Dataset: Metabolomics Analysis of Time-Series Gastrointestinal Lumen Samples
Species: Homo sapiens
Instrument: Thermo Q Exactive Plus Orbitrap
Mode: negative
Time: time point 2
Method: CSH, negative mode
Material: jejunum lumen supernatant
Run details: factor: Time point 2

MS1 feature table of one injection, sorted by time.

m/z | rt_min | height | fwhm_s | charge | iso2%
118.028 | 1.64 | 1.1e5 | 2 | - | -
286.973 | 1.65 | 9.8e4 | 3 | - | -
146.096 | 1.65 | 7.9e4 | 4 | - | -
215.081 | 1.66 | 1.1e5 | 5 | - | -
288.908 | 1.66 | 3.4e5 | 70 | - | -
395.219 | 1.66 | 1.8e5 | 3 | - | -
201.024 | 1.66 | 9.8e4 | 5 | - | -
409.204 | 1.67 | 2.4e5 | 3 | 1 | 22
246.980 | 1.67 | 1.4e5 | 23 | - | -
242.984 | 1.67 | 8.5e4 | 9 | - | -
172.952 | 1.67 | 6.4e4 | 33 | - | -
156.996 | 1.68 | 1.5e5 | 4 | - | -
212.099 | 1.68 | 1.4e5 | 5 | - | -
287.910 | 1.68 | 1.0e5 | 4 | - | -
137.026 | 1.69 | 3.5e5 | 11 | - | -
341.268 | 1.70 | 2.0e5 | 3 | - | -
283.109 | 1.70 | 9.9e4 | 3 | - | -
299.005 | 1.72 | 1.0e5 | 6 | - | -
325.183 | 1.72 | 1.5e5 | 6 | - | -
316.922 | 1.72 | 9.9e4 | 6 | - | -
164.045 | 1.74 | 1.0e5 | 2 | - | -
256.235 | 1.74 | 1.0e5 | 3 | - | -
393.294 | 1.74 | 9.9e4 | 14 | - | -
253.216 | 1.75 | 1.8e5 | 4 | - | -
171.137 | 1.75 | 1.5e5 | 10 | - | -
137.026 | 1.75 | 3.3e5 | 4 | - | -
135.034 | 1.75 | 2.2e5 | 12 | - | -
203.944 | 1.75 | 5.4e4 | 3 | - | -
358.150 | 1.76 | 1.5e5 | 3 | - | -
220.019 | 1.76 | 1.4e5 | 6 | - | -
544.315 | 1.76 | 1.4e5 | 2 | - | -
378.274 | 1.76 | 5.7e4 | 6 | - | -
394.261 | 1.76 | 5.6e4 | 3 | - | -
155.945 | 1.77 | 3.1e5 | 45 | - | -
156.942 | 1.77 | 2.5e5 | 153 | - | -
405.240 | 1.77 | 1.3e5 | 3 | - | -
445.220 | 1.77 | 1.2e5 | 5 | - | -
214.064 | 1.77 | 1.5e5 | 3 | - | -
650.363 | 1.78 | 1.6e5 | 3 | - | -
241.216 | 1.79 | 4.3e5 | 5 | - | -
391.272 | 1.79 | 5.6e4 | 13 | - | -
268.900 | 1.80 | 1.3e5 | 5 | - | -
172.961 | 1.80 | 6.1e4 | 9 | - | -
303.232 | 1.80 | 1.3e5 | 2 | - | -
332.269 | 1.80 | 1.2e5 | 3 | - | -
215.081 | 1.80 | 8.8e4 | 8 | - | -
242.984 | 1.80 | 5.6e4 | 8 | - | -
313.216 | 1.81 | 2.1e5 | 4 | - | -
213.134 | 1.81 | 1.2e5 | 15 | - | -
393.282 | 1.81 | 7.1e4 | 3 | - | -
212.051 | 1.82 | 1.9e5 | 6 | - | -
212.101 | 1.82 | 1.6e5 | 9 | - | -
199.169 | 1.82 | 1.3e5 | 2 | - | -
297.996 | 1.82 | 9.0e4 | 19 | - | -
237.870 | 1.82 | 8.2e4 | 10 | - | -
236.970 | 1.83 | 8.8e4 | 13 | - | -
474.851 | 1.83 | 8.4e4 | 9 | - | -
214.065 | 1.83 | 1.2e5 | 2 | - | -
211.066 | 1.83 | 1.0e5 | 15 | - | -
212.044 | 1.83 | 9.6e4 | 8 | - | -
434.860 | 1.83 | 9.5e4 | 5 | - | -
212.926 | 1.84 | 3.0e5 | 4 | - | -
211.226 | 1.84 | 2.2e5 | 4 | - | -
378.274 | 1.84 | 5.4e4 | 8 | - | -
135.034 | 1.84 | 2.0e5 | 5 | - | -
223.019 | 1.84 | 1.0e5 | 5 | - | -
352.928 | 1.84 | 8.5e4 | 2 | - | -
246.980 | 1.85 | 1.6e5 | 35 | - | -
212.055 | 1.86 | 3.5e5 | 16 | - | -
209.933 | 1.86 | 1.3e5 | 12 | - | -
370.243 | 1.87 | 1.0e5 | 3 | - | -
142.039 | 1.87 | 8.6e4 | 5 | - | -
212.102 | 1.87 | 1.0e5 | 2 | - | -
354.090 | 1.87 | 5.6e4 | 5 | - | -
233.923 | 1.88 | 2.1e5 | 95 | - | -
212.099 | 1.89 | 1.4e5 | 3 | - | -
370.867 | 1.89 | 1.0e5 | 3 | - | -
200.948 | 1.90 | 1.3e5 | 5 | - | -
137.026 | 1.91 | 3.4e5 | 14 | - | -
213.136 | 1.91 | 1.4e5 | 7 | - | -
174.960 | 1.92 | 6.2e4 | 4 | - | -
382.913 | 1.94 | 9.5e4 | 2 | - | -
135.034 | 1.94 | 1.9e5 | 7 | - | -
505.373 | 1.94 | 9.5e4 | 7 | - | -
146.023 | 1.94 | 8.7e4 | 2 | - | -
215.081 | 1.94 | 8.6e4 | 4 | - | -
212.049 | 1.96 | 2.0e5 | 7 | - | -
202.986 | 1.96 | 1.6e5 | 12 | - | -
212.100 | 1.96 | 1.5e5 | 2 | - | -
118.968 | 1.96 | 1.0e5 | 4 | - | -
139.005 | 1.96 | 3.0e5 | 6 | - | -
286.973 | 1.96 | 8.8e4 | 3 | - | -
287.910 | 1.99 | 1.0e5 | 3 | - | -
215.081 | 1.99 | 1.0e5 | 4 | - | -
393.294 | 1.99 | 8.1e4 | 10 | - | -
212.026 | 2.00 | 1.0e5 | 3 | - | -
236.915 | 2.00 | 8.4e4 | 5 | - | -
279.232 | 2.02 | 1.6e5 | 4 | - | -
201.682 | 2.02 | 1.0e5 | 9 | - | -
197.047 | 2.02 | 1.0e5 | 3 | - | -
364.888 | 2.02 | 9.5e4 | 4 | - | -
236.970 | 2.03 | 8.0e4 | 14 | - | -
215.067 | 2.03 | 6.3e4 | 5 | - | -
242.984 | 2.03 | 5.5e4 | 21 | - | -
305.022 | 2.04 | 9.9e4 | 3 | - | -
174.960 | 2.04 | 8.3e4 | 7 | - | -
212.927 | 2.05 | 2.6e5 | 4 | - | -
135.034 | 2.05 | 2.3e5 | 17 | - | -
211.226 | 2.05 | 2.1e5 | 2 | - | -
474.852 | 2.05 | 9.5e4 | 11 | - | -
352.928 | 2.05 | 5.5e4 | 14 | - | -
137.026 | 2.06 | 3.3e5 | 5 | - | -
214.065 | 2.06 | 1.4e5 | 5 | - | -
194.905 | 2.06 | 1.1e5 | 3 | - | -
336.963 | 2.08 | 1.1e5 | 5 | - | -
172.961 | 2.08 | 5.9e4 | 7 | - | -
358.945 | 2.09 | 1.4e5 | 4 | - | -
215.081 | 2.09 | 5.8e4 | 5 | - | -
137.026 | 2.10 | 3.2e5 | 3 | - | -
223.019 | 2.10 | 1.2e5 | 8 | - | -
270.942 | 2.10 | 7.4e4 | 6 | - | -
301.216 | 2.11 | 3.8e5 | 5 | - | -
378.274 | 2.11 | 5.5e4 | 2 | - | -
173.956 | 2.11 | 4.1e5 | 154 | - | -
215.067 | 2.12 | 5.4e4 | 3 | - | -
137.026 | 2.13 | 3.8e5 | 4 | - | -
146.023 | 2.13 | 9.7e4 | 2 | - | -
300.911 | 2.13 | 9.5e4 | 19 | - | -
240.869 | 2.13 | 9.5e4 | 3 | - | -
298.129 | 2.13 | 8.6e4 | 12 | - | -
302.219 | 2.14 | 1.1e5 | 3 | - | -
226.090 | 2.16 | 1.0e5 | 4 | - | -
418.911 | 2.17 | 1.2e5 | 8 | - | -
175.952 | 2.17 | 9.9e4 | 7 | - | -
303.144 | 2.17 | 8.3e4 | 2 | - | -
212.926 | 2.18 | 2.1e5 | 5 | - | -
148.111 | 2.19 | 1.3e5 | 3 | - | -
114.935 | 2.19 | 1.1e5 | 2 | - | -
137.026 | 2.20 | 3.6e5 | 6 | - | -
140.982 | 2.20 | 9.4e4 | 10 | - | -
215.081 | 2.20 | 8.7e4 | 4 | - | -
284.267 | 2.20 | 8.6e4 | 9 | - | -
178.944 | 2.21 | 5.5e4 | 3 | - | -
118.968 | 2.22 | 1.3e5 | 6 | - | -
212.051 | 2.23 | 2.1e5 | 3 | - | -
305.022 | 2.23 | 9.0e4 | 7 | - | -
256.235 | 2.23 | 1.8e5 | 3 | - | -
209.933 | 2.23 | 1.5e5 | 5 | - | -
213.133 | 2.23 | 1.4e5 | 17 | - | -
212.106 | 2.24 | 9.8e4 | 3 | - | -
116.971 | 2.25 | 2.8e5 | 32 | - | -
414.886 | 2.26 | 1.7e5 | 4 | - | -
496.888 | 2.26 | 9.4e4 | 3 | - | -
268.900 | 2.26 | 6.3e4 | 10 | - | -
474.852 | 2.26 | 9.1e4 | 6 | - | -
236.915 | 2.26 | 5.5e4 | 5 | - | -
370.243 | 2.27 | 9.3e4 | 11 | - | -
201.024 | 2.27 | 9.1e4 | 12 | - | -
215.081 | 2.27 | 8.3e4 | 5 | - | -
292.890 | 2.27 | 2.9e5 | 110 | - | -
215.081 | 2.28 | 1.1e5 | 2 | - | -
434.931 | 2.28 | 8.8e4 | 3 | - | -
212.039 | 2.28 | 5.6e4 | 3 | - | -
238.869 | 2.28 | 5.5e4 | 4 | - | -
381.008 | 2.28 | 5.4e4 | 3 | - | -
220.019 | 2.29 | 1.4e5 | 6 | - | -
146.023 | 2.29 | 8.8e4 | 5 | - | -
172.961 | 2.29 | 6.5e4 | 15 | - | -
181.008 | 2.29 | 5.6e4 | 34 | - | -
127.000 | 2.30 | 4.0e5 | 120 | - | -
227.200 | 2.30 | 5.5e4 | 8 | - | -
212.096 | 2.30 | 2.1e5 | 25 | - | -
212.048 | 2.30 | 2.0e5 | 8 | - | -
409.243 | 2.31 | 1.0e5 | 7 | - | -
352.928 | 2.31 | 9.3e4 | 5 | - | -
505.373 | 2.31 | 1.2e5 | 4 | - | -
332.269 | 2.31 | 1.1e5 | 5 | - | -
334.105 | 2.31 | 1.0e5 | 2 | - | -
391.302 | 2.31 | 5.9e4 | 23 | - | -
328.983 | 2.32 | 1.2e5 | 4 | - | -
178.943 | 2.32 | 1.2e5 | 4 | - | -
303.144 | 2.32 | 9.7e4 | 2 | - | -
413.220 | 2.33 | 2.1e5 | 2 | - | -
501.241 | 2.33 | 1.4e5 | 4 | - | -
358.230 | 2.33 | 1.3e5 | 2 | - | -
378.274 | 2.33 | 8.6e4 | 8 | - | -
587.506 | 2.34 | 3.9e5 | 3 | 1 | -
212.926 | 2.34 | 3.4e5 | 4 | - | -
356.234 | 2.34 | 3.2e5 | 2 | - | -
293.175 | 2.34 | 2.8e5 | 4 | - | -
211.226 | 2.34 | 2.8e5 | 2 | - | -
431.192 | 2.34 | 1.8e5 | 2 | - | -
326.238 | 2.34 | 9.4e4 | 3 | - | -
256.161 | 2.34 | 8.5e4 | 3 | - | -
315.188 | 2.34 | 8.5e4 | 4 | - | -
301.237 | 2.34 | 3.4e5 | 2 | - | -
156.996 | 2.34 | 1.8e5 | 5 | - | -
256.311 | 2.34 | 1.1e5 | 4 | - | -
339.213 | 2.34 | 1.0e5 | 2 | - | -
377.227 | 2.34 | 1.0e5 | 2 | - | -
295.224 | 2.34 | 8.8e4 | 3 | - | -
142.039 | 2.34 | 7.2e4 | 3 | - | -
139.021 | 2.34 | 5.6e4 | 3 | - | -
440.282 | 2.35 | 1.1e5 | 4 | - | -
495.224 | 2.35 | 7.8e4 | 2 | - | -
137.026 | 2.36 | 4.0e5 | 9 | - | -
433.333 | 2.36 | 6.2e4 | 6 | - | -
405.222 | 2.37 | 1.6e5 | 3 | - | -
171.101 | 2.38 | 1.2e5 | 3 | - | -
200.948 | 2.39 | 1.2e5 | 4 | - | -
215.081 | 2.39 | 5.7e4 | 4 | - | -
135.034 | 2.39 | 2.2e5 | 8 | - | -
212.051 | 2.39 | 2.0e5 | 13 | - | -
172.952 | 2.39 | 6.9e4 | 9 | - | -
213.021 | 2.40 | 1.6e5 | 9 | - | -
139.005 | 2.41 | 2.8e5 | 4 | - | -
336.897 | 2.41 | 5.7e4 | 10 | - | -
141.012 | 2.42 | 6.4e4 | 12 | - | -
116.971 | 2.43 | 2.7e5 | 37 | - | -
116.933 | 2.43 | 1.0e5 | 3 | - | -
204.969 | 2.43 | 8.9e4 | 8 | - | -
236.970 | 2.44 | 1.0e5 | 9 | - | -
135.034 | 2.44 | 2.1e5 | 3 | - | -
240.869 | 2.44 | 9.1e4 | 4 | - | -
496.888 | 2.45 | 1.0e5 | 7 | - | -
194.905 | 2.45 | 7.8e4 | 6 | - | -
172.961 | 2.45 | 5.5e4 | 5 | - | -
227.200 | 2.46 | 9.6e4 | 9 | - | -
300.911 | 2.47 | 9.8e4 | 3 | - | -
141.981 | 2.47 | 9.1e4 | 4 | - | -
215.081 | 2.47 | 7.9e4 | 3 | - | -
332.269 | 2.48 | 1.3e5 | 3 | - | -
364.888 | 2.48 | 1.2e5 | 2 | - | -
212.055 | 2.49 | 3.7e5 | 34 | - | -
292.890 | 2.49 | 3.2e5 | 40 | - | -
211.226 | 2.49 | 2.2e5 | 6 | - | -
292.945 | 2.49 | 1.7e5 | 11 | - | -
284.267 | 2.49 | 1.2e5 | 4 | - | -
214.065 | 2.49 | 1.1e5 | 3 | - | -
215.067 | 2.49 | 7.0e4 | 5 | - | -
212.099 | 2.50 | 1.7e5 | 6 | - | -
393.294 | 2.50 | 1.5e5 | 3 | - | -
218.005 | 2.50 | 9.9e4 | 3 | - | -
211.066 | 2.50 | 8.3e4 | 7 | - | -
118.028 | 2.51 | 1.2e5 | 3 | - | -
389.289 | 2.51 | 9.8e4 | 2 | - | -
286.973 | 2.51 | 7.7e4 | 8 | - | -
418.911 | 2.51 | 1.2e5 | 4 | - | -
139.005 | 2.52 | 2.5e5 | 5 | - | -
474.852 | 2.52 | 9.7e4 | 9 | - | -
172.961 | 2.53 | 5.9e4 | 16 | - | -
288.292 | 2.55 | 1.9e5 | 4 | - | -
156.996 | 2.55 | 1.4e5 | 4 | - | -
358.945 | 2.55 | 1.3e5 | 8 | - | -
352.928 | 2.55 | 5.6e4 | 4 | - | -
123.900 | 2.55 | 1.1e5 | 2 | - | -
215.080 | 2.56 | 7.2e4 | 6 | - | -
377.235 | 2.57 | 1.2e5 | 3 | - | -
363.250 | 2.57 | 2.4e5 | 3 | - | -
144.973 | 2.57 | 1.3e5 | 4 | - | -
303.232 | 2.58 | 1.6e5 | 3 | - | -
382.913 | 2.58 | 9.8e4 | 4 | - | -
157.050 | 2.59 | 1.1e5 | 2 | - | -
118.968 | 2.59 | 1.0e5 | 7 | - | -
240.869 | 2.59 | 9.0e4 | 7 | - | -
194.905 | 2.60 | 1.0e5 | 2 | - | -
434.860 | 2.60 | 1.0e5 | 3 | - | -
137.026 | 2.61 | 3.8e5 | 20 | - | -
310.901 | 2.61 | 2.5e5 | 39 | - | -
212.099 | 2.61 | 1.9e5 | 7 | - | -
332.269 | 2.61 | 1.3e5 | 2 | - | -
419.318 | 2.61 | 1.1e5 | 2 | - | -
470.266 | 2.61 | 5.7e4 | 10 | - | -
339.232 | 2.61 | 2.7e5 | 3 | 1 | -
316.922 | 2.62 | 8.7e4 | 4 | - | -
115.919 | 2.62 | 5.7e4 | 2 | - | -
135.034 | 2.63 | 2.3e5 | 8 | - | -
232.978 | 2.64 | 3.7e5 | 154 | - | -
213.133 | 2.64 | 1.4e5 | 11 | - | -
653.403 | 2.65 | 1.8e5 | 3 | - | -
213.023 | 2.65 | 9.0e4 | 3 | - | -
211.066 | 2.65 | 5.5e4 | 3 | - | -
133.013 | 2.66 | 2.5e5 | 13 | - | -
389.289 | 2.66 | 2.0e5 | 4 | - | -
474.852 | 2.66 | 1.0e5 | 5 | - | -
328.983 | 2.66 | 9.4e4 | 4 | - | -
215.081 | 2.66 | 8.6e4 | 8 | - | -
215.067 | 2.66 | 5.7e4 | 3 | - | -
140.982 | 2.67 | 8.9e4 | 4 | - | -
262.020 | 2.68 | 1.9e5 | 19 | - | -
141.012 | 2.68 | 8.4e4 | 18 | - | -
269.248 | 2.69 | 3.6e5 | 7 | 1 | -
242.984 | 2.69 | 9.3e4 | 3 | - | -
213.019 | 2.69 | 1.4e5 | 31 | - | -
496.888 | 2.69 | 5.7e4 | 5 | - | -
282.251 | 2.70 | 2.1e5 | 6 | - | -
415.305 | 2.71 | 3.2e5 | 3 | 1 | -
391.262 | 2.71 | 1.4e5 | 3 | - | -
215.081 | 2.71 | 1.1e5 | 3 | - | -
447.216 | 2.71 | 9.8e4 | 6 | - | -
209.933 | 2.72 | 1.5e5 | 8 | - | -
213.136 | 2.72 | 1.4e5 | 8 | - | -
212.111 | 2.72 | 9.2e4 | 11 | - | -
312.897 | 2.72 | 5.7e4 | 10 | - | -
382.914 | 2.73 | 8.7e4 | 15 | - | -
142.039 | 2.74 | 5.4e4 | 4 | - | -
288.908 | 2.75 | 3.3e5 | 39 | - | -
393.283 | 2.76 | 1.3e5 | 2 | - | -
114.935 | 2.76 | 1.2e5 | 3 | - | -
211.066 | 2.76 | 7.5e4 | 16 | - | -
293.890 | 2.76 | 5.7e4 | 17 | - | -
116.933 | 2.76 | 5.5e4 | 12 | - | -
135.034 | 2.77 | 2.1e5 | 5 | - | -
220.019 | 2.77 | 1.7e5 | 2 | - | -
370.242 | 2.77 | 1.0e5 | 3 | - | -
391.302 | 2.78 | 6.4e4 | 24 | - | -
141.981 | 2.78 | 5.7e4 | 11 | - | -
157.085 | 2.78 | 5.6e4 | 14 | - | -
233.923 | 2.79 | 2.3e5 | 40 | - | -
175.952 | 2.79 | 1.0e5 | 2 | - | -
316.922 | 2.79 | 5.5e4 | 12 | - | -
358.945 | 2.79 | 1.3e5 | 2 | - | -
211.225 | 2.82 | 2.1e5 | 3 | - | -
215.081 | 2.82 | 7.3e4 | 6 | - | -
212.135 | 2.82 | 3.8e5 | 1 | - | -
391.261 | 2.83 | 3.0e5 | 2 | - | -
401.289 | 2.83 | 1.2e5 | 2 | - | -
305.022 | 2.83 | 9.6e4 | 3 | - | -
393.258 | 2.83 | 5.9e4 | 2 | - | -
351.250 | 2.84 | 1.4e5 | 3 | - | -
334.106 | 2.84 | 9.3e4 | 3 | - | -
137.026 | 2.85 | 3.0e5 | 2 | - | -
352.928 | 2.85 | 8.5e4 | 7 | - | -
135.034 | 2.85 | 2.3e5 | 12 | - | -
212.927 | 2.86 | 2.9e5 | 4 | - | -
470.266 | 2.86 | 9.3e4 | 5 | - | -
297.152 | 2.87 | 5.5e4 | 8 | - | -
116.927 | 2.89 | 1.9e5 | 5 | - | -
136.935 | 2.89 | 5.8e4 | 8 | - | -
299.005 | 2.89 | 1.1e5 | 4 | - | -
213.131 | 2.89 | 1.1e5 | 5 | - | -
201.024 | 2.89 | 1.0e5 | 5 | - | -
121.028 | 2.89 | 9.5e4 | 3 | - | -
213.134 | 2.90 | 1.5e5 | 10 | - | -
236.970 | 2.90 | 9.3e4 | 12 | - | -
202.986 | 2.91 | 1.5e5 | 10 | - | -
268.900 | 2.91 | 1.2e5 | 9 | - | -
226.090 | 2.91 | 1.1e5 | 5 | - | -
213.089 | 2.91 | 1.4e5 | 3 | - | -
215.081 | 2.91 | 1.0e5 | 3 | - | -
297.152 | 2.91 | 9.8e4 | 5 | - | -
312.897 | 2.91 | 5.7e4 | 10 | - | -
212.099 | 2.93 | 1.9e5 | 9 | - | -
148.112 | 2.93 | 1.7e5 | 5 | - | -
414.886 | 2.93 | 1.6e5 | 6 | - | -
212.052 | 2.94 | 2.3e5 | 14 | - | -
370.867 | 2.94 | 1.1e5 | 6 | - | -
269.248 | 2.95 | 2.5e5 | 3 | - | -
223.019 | 2.95 | 1.2e5 | 4 | - | -
215.081 | 2.97 | 1.0e5 | 4 | - | -
469.264 | 2.97 | 2.9e5 | 21 | - | -
137.026 | 2.98 | 3.1e5 | 5 | - | -
146.023 | 2.98 | 1.0e5 | 4 | - | -
234.920 | 2.99 | 3.3e5 | 41 | - | -
445.220 | 2.99 | 2.6e5 | 11 | 1 | 54
404.895 | 2.99 | 9.8e4 | 8 | - | -
364.888 | 2.99 | 9.7e4 | 7 | - | -
440.947 | 2.99 | 5.9e4 | 18 | - | -
212.055 | 2.99 | 3.9e5 | 24 | - | -
213.135 | 2.99 | 1.3e5 | 7 | - | -
287.910 | 2.99 | 1.2e5 | 3 | - | -
118.028 | 2.99 | 1.1e5 | 2 | - | -
172.961 | 2.99 | 6.5e4 | 13 | - | -
215.003 | 3.00 | 3.3e5 | 40 | - | -
240.944 | 3.00 | 9.1e4 | 3 | - | -
212.096 | 3.01 | 1.8e5 | 2 | - | -
214.065 | 3.01 | 1.0e5 | 2 | - | -
123.900 | 3.01 | 5.5e4 | 3 | - | -
409.243 | 3.01 | 1.6e5 | 3 | - | -
394.261 | 3.01 | 1.3e5 | 2 | - | -
141.012 | 3.01 | 7.3e4 | 7 | - | -
213.020 | 3.03 | 1.5e5 | 9 | - | -
396.929 | 3.03 | 2.3e5 | 6 | - | -
418.911 | 3.03 | 2.0e5 | 4 | - | -
358.945 | 3.04 | 2.6e5 | 3 | - | -
344.134 | 3.04 | 2.4e5 | 3 | - | -
325.183 | 3.04 | 2.4e5 | 4 | - | -
276.942 | 3.04 | 2.1e5 | 2 | - | -
298.129 | 3.04 | 2.0e5 | 3 | - | -
336.909 | 3.04 | 1.7e5 | 4 | - | -
316.922 | 3.04 | 7.1e4 | 5 | - | -
314.926 | 3.05 | 3.9e5 | 44 | - | -
393.283 | 3.05 | 3.7e5 | 4 | - | -
166.031 | 3.05 | 2.8e5 | 3 | - | -
417.321 | 3.05 | 2.2e5 | 2 | - | -
148.111 | 3.05 | 1.5e5 | 3 | - | -
336.963 | 3.05 | 1.5e5 | 3 | - | -
213.023 | 3.05 | 8.3e4 | 2 | - | -
464.329 | 3.05 | 3.7e5 | 3 | - | -
419.318 | 3.05 | 3.7e5 | 4 | 1 | -
